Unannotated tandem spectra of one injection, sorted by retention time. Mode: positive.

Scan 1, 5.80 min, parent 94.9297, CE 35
- 92.583:64
- 81.852:68
- 53.998:100
- 53.772:67

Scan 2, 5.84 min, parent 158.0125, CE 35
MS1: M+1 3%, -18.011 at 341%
- 151.035:66
- 96.968:49
- 86.945:45
- 66.957:40
- 58.065:100

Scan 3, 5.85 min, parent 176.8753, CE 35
- 176.876:100
- 118.087:36
- 108.086:28
- 96.183:28
- 91.156:30
- 90.815:29
- 83.343:23
- 62.586:24
- 57.721:25

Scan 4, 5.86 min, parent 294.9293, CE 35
- 236.150:100
- 202.162:39
- 194.791:46
- 150.967:41
- 150.005:58
- 149.997:45
- 149.981:47
- 149.973:46
- 76.918:35
- 76.037:39
- 64.019:37
- 51.063:35

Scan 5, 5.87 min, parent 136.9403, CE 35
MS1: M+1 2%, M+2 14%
- 119.036:100
- 81.070:100
- 60.955:67
- 54.011:78

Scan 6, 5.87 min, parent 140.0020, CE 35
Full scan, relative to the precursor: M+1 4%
- 124.127:88
- 119.066:80
- 105.134:80
- 104.928:88
- 90.090:86
- 59.923:100

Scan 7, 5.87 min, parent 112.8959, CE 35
- 112.896:100
- 87.994:33
- 62.058:37

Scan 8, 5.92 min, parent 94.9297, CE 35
- 94.930:100
- 87.577:70
- 76.587:68
- 70.472:73
- 68.269:65
- 66.448:59
- 65.377:72

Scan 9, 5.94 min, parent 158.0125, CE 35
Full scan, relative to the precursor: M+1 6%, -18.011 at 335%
- 111.056:58
- 108.856:56
- 97.944:58
- 88.893:52
- 82.961:54
- 75.947:57
- 70.065:100
- 58.065:60

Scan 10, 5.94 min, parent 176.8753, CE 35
- 176.876:100
- 162.134:27
- 136.062:38
- 94.066:26
- 72.032:25
- 66.080:22

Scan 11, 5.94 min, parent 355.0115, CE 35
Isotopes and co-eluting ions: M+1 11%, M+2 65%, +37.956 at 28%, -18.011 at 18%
- 355.013:100
- 309.008:29
- 247.094:27
- 178.046:13
- 160.061:24
- 157.099:13
- 143.082:20
- 132.066:23
- 112.896:11
- 103.990:12
- 70.065:13

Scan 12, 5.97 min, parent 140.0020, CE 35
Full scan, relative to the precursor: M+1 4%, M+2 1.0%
- 122.072:25
- 83.113:10
- 81.045:100
- 69.034:16

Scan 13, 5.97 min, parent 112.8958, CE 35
- 112.896:100
- 109.548:29
- 71.871:35
- 66.680:30
- 55.668:35
- 55.351:32

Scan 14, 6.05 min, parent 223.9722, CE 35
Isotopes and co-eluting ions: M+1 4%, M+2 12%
- 223.973:100
- 221.860:65
- 139.110:69
- 97.102:66
- 94.930:79
- 54.045:62

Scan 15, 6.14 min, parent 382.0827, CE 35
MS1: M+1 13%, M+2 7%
- 382.085:100
- 251.041:6
- 245.114:8
- 218.957:5
- 112.880:5
- 112.038:5
- 110.072:7
- 70.066:5

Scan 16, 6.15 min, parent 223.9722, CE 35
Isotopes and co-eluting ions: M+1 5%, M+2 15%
- 220.144:99
- 176.883:100
- 152.855:81
- 110.056:100
- 106.141:93
- 97.884:86
- 87.124:80
- 85.100:84
- 77.974:81
- 71.007:79
- 51.051:83

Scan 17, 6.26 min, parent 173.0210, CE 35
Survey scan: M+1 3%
- 149.090:2
- 100.076:4
- 98.985:100
- 70.066:16
- 57.909:2

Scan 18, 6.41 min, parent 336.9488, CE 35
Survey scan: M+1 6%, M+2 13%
- 336.950:87
- 318.940:46
- 188.919:32
- 174.897:79
- 156.886:48
- 103.076:100
- 93.949:32
- 85.101:37
- 71.086:44
- 60.049:29
- 59.049:49
- 57.070:47

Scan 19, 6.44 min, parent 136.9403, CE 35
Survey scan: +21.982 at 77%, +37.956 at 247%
- 124.067:35
- 119.036:100
- 95.086:38
- 94.040:41
- 81.070:63

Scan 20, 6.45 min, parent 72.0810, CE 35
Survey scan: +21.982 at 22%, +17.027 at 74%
- 72.081:100
- 57.665:9

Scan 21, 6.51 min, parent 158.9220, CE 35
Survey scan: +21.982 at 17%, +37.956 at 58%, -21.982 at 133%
- 102.982:98
- 55.655:84
- 55.582:88
- 51.726:100
- 51.642:79

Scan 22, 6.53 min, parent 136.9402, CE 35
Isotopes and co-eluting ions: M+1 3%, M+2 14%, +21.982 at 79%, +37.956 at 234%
- 122.867:52
- 119.035:100
- 81.070:100
- 81.018:47

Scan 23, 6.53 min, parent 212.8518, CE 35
- 212.853:100
- 176.436:15
- 173.535:40
- 172.454:17
- 141.714:16
- 90.101:13
- 88.766:15
- 65.593:16
- 64.505:14
- 63.039:19

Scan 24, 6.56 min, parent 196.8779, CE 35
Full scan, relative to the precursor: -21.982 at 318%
- 196.879:100
- 190.799:53
- 148.167:49
- 82.908:53

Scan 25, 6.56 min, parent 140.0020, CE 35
- 127.834:48
- 98.985:100
- 80.091:48
- 69.034:59

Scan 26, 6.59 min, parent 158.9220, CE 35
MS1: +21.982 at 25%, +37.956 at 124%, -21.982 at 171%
- 148.662:85
- 99.018:95
- 97.446:95
- 95.504:80
- 81.689:89
- 64.385:93
- 58.785:86
- 56.987:92
- 53.093:83
- 52.302:84
- 51.733:100
- 51.020:86

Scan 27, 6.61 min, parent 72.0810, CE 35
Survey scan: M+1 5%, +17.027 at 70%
- 72.081:100
- 68.018:4
- 66.611:4
- 63.147:4
- 59.153:4

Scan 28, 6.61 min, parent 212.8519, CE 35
- 212.853:100
- 121.879:18
- 112.112:18
- 94.930:36
- 60.043:17

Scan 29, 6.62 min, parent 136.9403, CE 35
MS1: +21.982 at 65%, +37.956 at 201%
- 119.036:100
- 97.908:53
- 95.086:66
- 91.888:38
- 81.070:96
- 65.080:39

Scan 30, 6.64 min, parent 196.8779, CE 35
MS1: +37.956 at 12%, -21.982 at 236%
- 196.878:100
- 114.962:33
- 114.874:35
- 106.135:46

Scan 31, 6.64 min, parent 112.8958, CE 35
- 109.174:45
- 103.497:50
- 87.319:42
- 72.081:100
- 66.791:47
- 61.549:50
- 59.612:45

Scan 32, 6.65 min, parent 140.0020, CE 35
- 103.811:47
- 98.984:58
- 88.576:48
- 79.198:46
- 75.254:46
- 69.034:100
- 66.327:52
- 55.072:45

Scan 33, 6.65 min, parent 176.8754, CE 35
- 176.876:100
- 154.146:33
- 152.004:30
- 99.100:28

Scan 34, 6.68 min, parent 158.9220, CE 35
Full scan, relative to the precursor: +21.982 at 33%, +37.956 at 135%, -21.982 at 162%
- 139.024:73
- 109.931:84
- 87.681:77
- 85.356:68
- 84.666:75
- 72.081:100
- 56.761:81

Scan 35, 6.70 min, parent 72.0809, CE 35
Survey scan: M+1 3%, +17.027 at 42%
- 72.081:100
- 63.759:3

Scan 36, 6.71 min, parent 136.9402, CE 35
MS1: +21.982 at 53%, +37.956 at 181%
- 119.036:100
- 70.982:61

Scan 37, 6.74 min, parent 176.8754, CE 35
- 176.876:100
- 144.073:25
- 128.132:22
- 91.933:24
- 51.028:20

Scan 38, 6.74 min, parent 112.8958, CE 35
- 112.896:61
- 110.970:45
- 109.141:47
- 72.081:100

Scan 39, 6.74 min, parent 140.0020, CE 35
- 102.296:80
- 100.766:75
- 92.754:74
- 71.787:75
- 69.034:100
- 66.746:68
- 58.236:77
- 55.295:79

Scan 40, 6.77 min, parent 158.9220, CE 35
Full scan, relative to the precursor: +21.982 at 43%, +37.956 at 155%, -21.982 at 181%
- 115.607:82
- 86.265:97
- 84.215:86
- 72.671:100
- 62.294:84
- 56.792:92
- 56.626:89
- 56.441:85
- 55.512:94
- 53.664:80
- 53.556:79
- 51.502:83

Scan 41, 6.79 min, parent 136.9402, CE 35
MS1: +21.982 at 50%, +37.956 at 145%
- 122.976:55
- 119.036:100
- 95.086:65
- 93.028:49
- 81.070:79
- 79.076:49

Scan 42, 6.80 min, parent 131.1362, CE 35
- 114.092:84
- 72.081:100
- 72.045:12
- 60.045:8

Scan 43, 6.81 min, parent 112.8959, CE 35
- 112.896:91
- 72.081:100
- 66.902:77
- 51.081:80

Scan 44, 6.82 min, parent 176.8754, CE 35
- 176.876:100
- 173.548:70
- 128.505:21
- 80.130:19
- 65.548:26
- 55.207:19
- 54.938:20

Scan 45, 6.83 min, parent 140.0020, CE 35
- 98.984:71
- 86.997:76
- 73.960:77
- 70.035:78
- 69.034:100
- 58.023:64

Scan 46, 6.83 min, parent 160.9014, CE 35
- 160.902:100
- 150.011:58
- 150.003:47
- 144.103:51
- 110.947:43
- 110.060:35
- 84.081:89
- 76.974:49

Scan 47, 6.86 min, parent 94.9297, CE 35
- 69.520:91
- 61.503:86
- 57.530:100

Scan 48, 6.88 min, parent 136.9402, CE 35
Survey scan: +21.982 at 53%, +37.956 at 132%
- 119.036:100
- 114.145:41
- 81.070:69
- 53.084:36
- 50.078:35

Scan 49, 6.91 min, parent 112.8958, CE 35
- 97.874:46
- 72.081:100
- 69.949:48
- 68.095:49

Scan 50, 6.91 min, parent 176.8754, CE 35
- 176.876:100
- 156.816:15
- 136.062:23
- 133.849:17
- 57.082:18

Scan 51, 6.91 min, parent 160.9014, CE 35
- 160.902:100
- 154.814:54
- 148.066:60
- 82.115:70

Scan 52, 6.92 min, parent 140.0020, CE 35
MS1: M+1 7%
- 121.203:69
- 117.444:62
- 88.244:66
- 83.337:65
- 71.633:72
- 69.034:100
- 67.891:67
- 63.424:65
- 60.569:68

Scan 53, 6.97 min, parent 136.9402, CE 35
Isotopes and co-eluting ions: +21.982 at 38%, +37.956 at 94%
- 119.036:100
- 88.999:31
- 81.070:47
- 59.011:28

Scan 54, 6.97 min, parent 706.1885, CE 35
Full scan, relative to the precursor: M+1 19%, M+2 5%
- 706.190:100
- 677.468:32
- 357.179:35
- 315.089:33
- 247.825:36
- 138.104:38
- 72.997:30

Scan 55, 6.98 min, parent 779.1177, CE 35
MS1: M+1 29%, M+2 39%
- 752.731:8
- 685.229:9
- 658.559:10
- 451.653:9
- 398.759:8
- 315.984:8
- 176.876:19
- 150.007:9
- 149.999:14
- 149.992:16
- 149.976:10
- 138.100:8
- 112.896:100
- 66.037:8

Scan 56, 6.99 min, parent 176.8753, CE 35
- 176.876:100
- 173.839:7
- 173.535:13
- 99.559:8
- 58.255:7
- 56.376:7
- 54.052:8
- 52.817:7

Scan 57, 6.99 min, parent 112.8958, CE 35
- 112.896:60
- 83.245:34
- 72.081:100
- 54.424:37
- 52.336:42

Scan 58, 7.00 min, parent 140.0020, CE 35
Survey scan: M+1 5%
- 117.712:44
- 109.178:45
- 105.323:44
- 102.102:47
- 91.272:43
- 69.034:100
- 65.799:50
- 65.170:41
- 62.304:45
- 56.676:44
- 56.037:44
- 55.761:48
- 55.716:47

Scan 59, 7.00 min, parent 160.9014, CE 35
- 160.901:100
- 142.801:21
- 140.332:21
- 102.419:20
- 67.500:23
- 61.753:20
- 50.894:20

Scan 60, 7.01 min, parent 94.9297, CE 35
- 94.930:100
- 80.992:22
- 78.894:17
- 75.957:17
- 53.080:21

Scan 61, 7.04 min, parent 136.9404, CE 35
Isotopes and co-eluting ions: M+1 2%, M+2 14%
- 136.941:60
- 131.966:43
- 109.011:43
- 81.070:100
- 74.088:45
- 57.089:42

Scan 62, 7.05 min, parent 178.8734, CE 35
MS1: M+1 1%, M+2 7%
- 178.874:100
- 88.072:2
- 88.022:3
- 88.004:2
- 55.939:2

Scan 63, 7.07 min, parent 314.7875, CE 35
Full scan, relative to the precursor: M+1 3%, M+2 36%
- 300.835:2
- 276.027:2
- 252.807:1
- 197.847:1
- 178.874:9
- 176.876:100
- 150.000:2
- 149.981:2
- 94.930:3
- 90.008:1
- 73.913:2
- 72.073:1

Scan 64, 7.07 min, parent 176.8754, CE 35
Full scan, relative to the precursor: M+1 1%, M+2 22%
- 176.876:100

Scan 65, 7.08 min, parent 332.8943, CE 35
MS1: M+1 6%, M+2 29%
- 234.918:4
- 136.941:100

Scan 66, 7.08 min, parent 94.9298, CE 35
- 94.930:100
- 71.882:4
- 63.908:4

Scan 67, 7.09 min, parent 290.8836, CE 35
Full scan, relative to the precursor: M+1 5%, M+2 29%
- 192.908:1
- 94.930:100

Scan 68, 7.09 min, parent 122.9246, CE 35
- 96.045:30
- 80.050:100
- 78.975:23
- 61.946:26

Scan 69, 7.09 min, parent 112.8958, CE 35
- 112.896:100
- 83.005:13
- 81.947:15
- 79.036:13
- 72.081:17

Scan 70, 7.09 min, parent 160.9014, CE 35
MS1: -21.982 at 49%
- 160.902:100
- 158.608:20
- 158.026:22
- 124.740:21
- 74.457:22
- 71.814:19
- 61.122:21
- 53.115:18

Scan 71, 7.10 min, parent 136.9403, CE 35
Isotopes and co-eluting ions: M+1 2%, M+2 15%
- 136.941:100
- 114.661:63
- 103.758:64
- 87.472:58
- 60.594:59
- 60.104:58
- 59.074:56
- 57.287:59
- 57.113:65
- 53.472:62

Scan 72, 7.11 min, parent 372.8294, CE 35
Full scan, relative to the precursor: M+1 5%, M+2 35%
- 176.876:100

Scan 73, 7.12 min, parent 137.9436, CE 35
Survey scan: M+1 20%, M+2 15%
- 83.903:92
- 76.562:88
- 72.217:91
- 67.114:90
- 65.531:85
- 64.579:96
- 61.956:100
- 51.721:95

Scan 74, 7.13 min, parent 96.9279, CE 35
- 96.928:100
- 96.925:16
- 95.118:15
- 66.025:14
- 64.884:15

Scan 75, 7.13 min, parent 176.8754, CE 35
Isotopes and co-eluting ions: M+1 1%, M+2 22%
- 176.876:100

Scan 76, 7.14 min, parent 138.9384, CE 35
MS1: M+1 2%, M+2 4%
- 110.768:3
- 98.346:2
- 94.930:100
- 92.617:2
- 69.034:7
- 68.387:2
- 52.380:3

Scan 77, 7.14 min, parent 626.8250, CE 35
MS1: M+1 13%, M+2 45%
- 430.874:1
- 332.896:52
- 234.918:76
- 176.876:3
- 136.941:100

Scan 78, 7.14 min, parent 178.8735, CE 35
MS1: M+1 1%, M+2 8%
- 178.874:100
- 162.940:1
- 78.705:1

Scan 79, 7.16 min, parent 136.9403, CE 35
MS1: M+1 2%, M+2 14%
- 136.940:100
- 128.105:62
- 113.911:67
- 66.982:59

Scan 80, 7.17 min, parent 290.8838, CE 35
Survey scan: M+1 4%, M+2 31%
- 192.907:1
- 94.930:100

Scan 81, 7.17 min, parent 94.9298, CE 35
- 94.930:100
- 77.492:3
- 71.577:3
- 71.413:3
- 70.680:3
- 65.266:4
- 62.532:3
- 60.219:3
- 55.087:3
- 53.277:3

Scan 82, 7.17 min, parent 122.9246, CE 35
- 90.020:16
- 80.050:69
- 78.956:100
- 62.005:15

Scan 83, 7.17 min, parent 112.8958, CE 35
- 112.896:100
- 105.509:19
- 104.650:21
- 96.758:18
- 96.468:20
- 92.299:18
- 83.170:21
- 82.205:21
- 72.081:28
- 66.311:20
- 63.504:18
- 54.406:21
- 50.847:21

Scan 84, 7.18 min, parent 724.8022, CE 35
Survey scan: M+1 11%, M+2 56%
- 626.179:7
- 502.758:10
- 460.744:12
- 422.806:7
- 420.753:10
- 404.780:30
- 364.844:18
- 282.841:9
- 234.918:7
- 178.874:22
- 176.876:100
- 171.921:7
- 160.902:38
- 153.021:7

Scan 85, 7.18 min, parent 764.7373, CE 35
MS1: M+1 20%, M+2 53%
- 696.147:7
- 617.203:7
- 549.104:7
- 404.780:9
- 348.099:8
- 279.987:7
- 178.874:22
- 177.799:7
- 176.876:100
- 160.902:39
- 144.928:8
- 109.102:6

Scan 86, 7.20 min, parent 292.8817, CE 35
- 128.954:100
- 85.102:2
- 71.086:2
- 62.982:3
- 59.050:5
- 57.070:2

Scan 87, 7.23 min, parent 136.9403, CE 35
- 95.086:100
- 81.070:92
- 61.073:88

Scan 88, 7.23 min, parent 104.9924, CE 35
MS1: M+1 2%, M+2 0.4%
- 104.993:43
- 64.016:100
- 62.982:27
- 59.967:13

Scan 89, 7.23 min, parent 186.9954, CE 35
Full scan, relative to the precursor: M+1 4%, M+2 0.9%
- 104.993:100

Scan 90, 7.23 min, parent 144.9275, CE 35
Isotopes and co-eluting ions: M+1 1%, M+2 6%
- 144.928:62
- 118.161:4
- 109.496:4
- 77.542:4
- 74.150:4
- 69.639:5
- 69.407:4
- 68.433:5
- 62.982:100
- 58.380:4

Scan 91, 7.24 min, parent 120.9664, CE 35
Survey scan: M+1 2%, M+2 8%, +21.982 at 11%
- 69.903:41
- 63.457:37
- 62.982:100
- 60.539:39
- 60.110:42
- 54.838:39

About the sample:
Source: Vibrio cholerae
MS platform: Thermo Fusion Orbitrap
Sample: material: bacterial cells; method: hilic pos; strain: N16961 background; factor: mutanat; sample source: Bacterial origin
Data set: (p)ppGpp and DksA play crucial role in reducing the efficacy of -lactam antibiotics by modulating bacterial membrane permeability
